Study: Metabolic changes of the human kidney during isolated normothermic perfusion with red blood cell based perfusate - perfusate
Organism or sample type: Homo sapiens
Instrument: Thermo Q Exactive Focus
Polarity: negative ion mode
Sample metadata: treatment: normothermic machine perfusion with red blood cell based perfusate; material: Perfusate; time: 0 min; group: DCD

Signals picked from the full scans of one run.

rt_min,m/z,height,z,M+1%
1.77,158.939,5.9e5,-,-
1.77,134.865,3.5e5,-,-
1.81,143.061,3.4e5,-,-
1.86,134.895,1.5e7,-,-
1.86,136.892,4.2e6,-,-
1.86,135.895,1.6e6,-,-
1.86,132.900,8.5e5,-,-
1.86,143.153,4.1e5,-,-
1.86,137.892,3.4e5,-,-
1.89,143.062,4.2e5,1,9
1.91,115.007,1.3e6,-,-
1.92,119.947,5.0e5,-,-
1.93,182.093,6.3e5,-,-
1.95,130.944,1.9e6,-,-
1.95,115.921,2.9e6,1,11
1.96,132.923,3.6e5,1,11
1.97,239.096,2.5e6,1,7
1.98,155.002,4.0e6,1,2
1.99,311.168,5.2e5,1,19
1.99,121.031,3.5e5,-,-
2.00,116.928,1.3e7,-,-
2.00,114.934,5.7e5,-,-
2.00,265.148,3.0e5,-,-
2.00,281.248,5.1e6,1,19
2.00,325.184,4.6e5,-,-
2.00,339.199,3.0e5,1,20
2.01,283.264,2.2e7,1,19
2.01,279.233,3.3e6,1,17
2.01,319.241,1.1e6,1,19
2.01,379.252,1.1e6,1,21
2.01,269.248,7.6e5,1,20
2.01,224.062,4.8e5,2,20
2.01,118.927,3.5e5,-,-
2.01,345.281,3.0e5,1,19
2.01,255.233,4.0e7,1,17
2.01,87.009,1.9e6,-,-
2.01,253.217,1.8e6,1,14
2.01,351.220,1.7e6,1,19
2.01,117.929,1.4e6,-,-
2.01,291.209,9.6e5,1,18
2.01,80.917,7.4e5,-,-
2.01,277.217,4.9e5,1,20
2.01,399.348,4.7e5,1,22
2.01,315.254,4.7e5,1,30
2.02,241.217,1.4e6,1,17
2.02,130.957,1.1e6,-,-
2.02,151.051,9.8e5,1,7
2.02,94.980,8.1e5,-,-
2.02,350.359,7.6e5,1,15
2.02,132.954,3.7e5,-,-
2.03,254.371,2.3e7,1,14
2.03,253.365,5.1e6,-,-
2.03,227.202,2.7e6,1,14
2.03,78.919,6.7e5,-,-
2.03,314.392,6.6e5,1,18
2.03,252.359,6.3e5,-,-
2.03,290.348,3.4e5,1,17
2.03,398.486,3.4e5,-,-
2.03,322.055,4.5e6,1,7
2.03,92.928,1.6e6,-,-
2.03,94.925,1.1e6,-,-
2.03,380.014,3.7e5,-,-
2.03,382.010,2.8e5,-,-
2.04,277.144,1.7e6,1,18
2.04,199.170,9.7e5,1,14
2.04,297.243,3.1e5,1,29
2.04,171.139,1.1e6,-,-
2.05,206.942,3.2e5,-,-
2.05,157.123,6.8e6,1,9
2.05,248.973,3.1e5,-,-
2.06,212.075,6.7e6,-,-
2.06,129.056,1.4e6,1,11
2.06,201.066,5.9e5,-,-
2.06,293.176,6.5e5,-,-
2.07,143.108,9.7e8,1,9
2.07,287.223,8.7e6,1,17
2.07,203.129,5.4e6,1,10
2.07,225.111,2.4e6,1,9
2.08,309.204,1.8e6,1,18
2.08,214.071,3.3e5,-,-
2.09,195.906,5.0e5,-,-
2.09,330.919,4.3e5,-,-
2.11,194.906,2.8e6,-,-
2.11,143.153,1.2e6,-,-
2.12,143.063,7.7e5,-,-
2.12,129.092,7.6e5,-,-
2.20,238.913,3.8e5,-,-
2.21,160.935,1.8e6,-,-
2.25,159.939,4.9e5,-,-
2.32,72.943,3.5e5,-,-
2.34,115.076,7.3e5,-,-
2.34,134.865,6.0e5,-,-
2.91,279.039,5.0e5,-,-
2.92,87.009,1.0e6,1,4
3.00,134.047,9.1e5,-,-
3.07,121.029,3.7e5,1,9
3.09,208.935,4.7e5,-,-
3.21,173.005,3.2e5,-,-
3.22,135.031,3.6e6,-,-
3.23,171.008,9.9e5,-,-
3.31,70.946,1.7e6,-,-
3.31,72.943,1.4e6,-,-
3.31,74.940,2.9e5,-,-
3.31,106.923,2.9e5,-,-
3.31,125.946,5.5e5,-,-
3.34,193.979,1.3e6,-,-
3.36,144.970,1.0e6,-,-
3.40,89.970,7.7e5,-,-
3.42,123.949,5.5e5,-,-
3.43,87.973,1.0e6,-,-
3.43,197.973,8.7e5,-,-
3.43,108.920,3.2e5,-,-
3.44,140.976,2.9e6,-,-
3.44,195.976,1.7e6,-,-
3.45,142.973,3.0e6,-,-
3.46,330.919,4.6e5,-,-
3.47,252.941,5.3e5,-,-
3.47,198.954,5.0e5,-,-
3.54,164.839,6.9e5,-,-
3.54,220.971,6.2e5,-,-
3.54,166.835,2.9e5,-,-
3.54,158.939,1.0e6,-,-
3.54,162.842,6.6e5,-,-
3.62,174.964,7.8e5,-,-
3.63,148.028,1.1e7,1,4
3.63,176.961,2.9e5,-,-
3.63,96.970,1.5e6,-,-
3.63,98.967,5.9e5,-,-
3.63,146.046,3.9e5,1,6
3.63,184.005,2.9e5,-,-
3.68,333.040,4.2e5,-,-
3.68,335.037,3.8e5,1,10
3.70,261.087,5.1e5,-,-
3.71,165.019,1.2e6,1,9
3.77,132.900,9.9e5,-,-
3.80,134.895,1.7e7,-,-
3.80,136.892,5.0e6,-,-
3.80,135.895,1.9e6,-,-
3.80,137.892,4.3e5,-,-
3.89,135.971,4.2e5,-,-
3.95,175.047,6.1e5,-,-
4.02,112.052,2.8e7,1,4
4.02,113.049,2.9e5,-,-
4.12,146.966,2.9e6,-,-
4.14,119.947,5.0e5,-,-
4.24,199.038,3.0e5,1,8
4.56,103.040,2.9e5,-,-
4.70,112.985,2.9e5,-,-
5.17,194.906,9.9e5,-,-
5.33,89.047,2.9e5,-,-
5.33,161.913,3.3e5,-,-
5.36,84.009,2.8e5,-,-
5.42,147.093,1.1e6,-,-
5.42,200.119,6.7e5,-,-
5.45,89.047,3.2e5,-,-
5.46,146.983,5.1e5,-,-
5.49,89.047,2.9e5,-,-
5.50,89.002,3.1e5,-,-
5.50,115.021,2.9e5,-,-
5.51,288.986,3.2e5,-,-
5.51,89.046,3.2e5,-,-
5.53,180.059,2.8e5,-,-
5.54,185.012,3.9e5,-,-
5.56,89.024,1.0e8,1,3
5.58,187.042,2.3e7,1,7
5.58,186.045,5.8e6,-,-
5.58,179.056,4.3e6,-,-
5.58,186.103,2.4e6,-,-
5.58,201.038,1.9e6,-,-
5.58,214.135,3.6e5,-,-
5.58,171.027,1.1e6,-,-
5.58,188.949,3.0e5,-,-
5.59,376.110,4.7e5,1,16
5.61,89.002,3.3e5,-,-
5.63,89.046,3.2e5,-,-
5.63,158.072,9.1e5,-,-
5.67,89.047,3.2e5,-,-
5.69,269.088,1.2e6,1,11
5.74,89.002,2.9e5,-,-
5.93,277.073,6.8e5,-,-
6.62,243.899,6.0e5,-,-
6.77,103.040,3.2e5,-,-
6.97,115.007,1.0e6,-,-
7.32,73.029,8.1e5,-,-
7.43,115.007,9.4e5,-,-
7.49,186.103,1.8e6,-,-
7.49,278.981,6.3e5,1,10
7.49,222.076,3.4e5,-,-
7.54,215.033,6.0e6,-,-
7.54,217.030,1.9e6,-,-
7.54,223.050,6.9e5,-,-
7.60,367.105,3.6e5,-,-
7.63,221.053,2.2e6,-,-
7.63,216.036,3.7e5,-,-
7.63,225.061,4.6e5,-,-
7.70,242.052,3.5e6,-,-
7.70,248.072,1.3e6,-,-
7.75,359.119,4.0e5,1,14
7.76,365.139,2.9e5,1,8
7.78,161.045,9.8e5,-,-
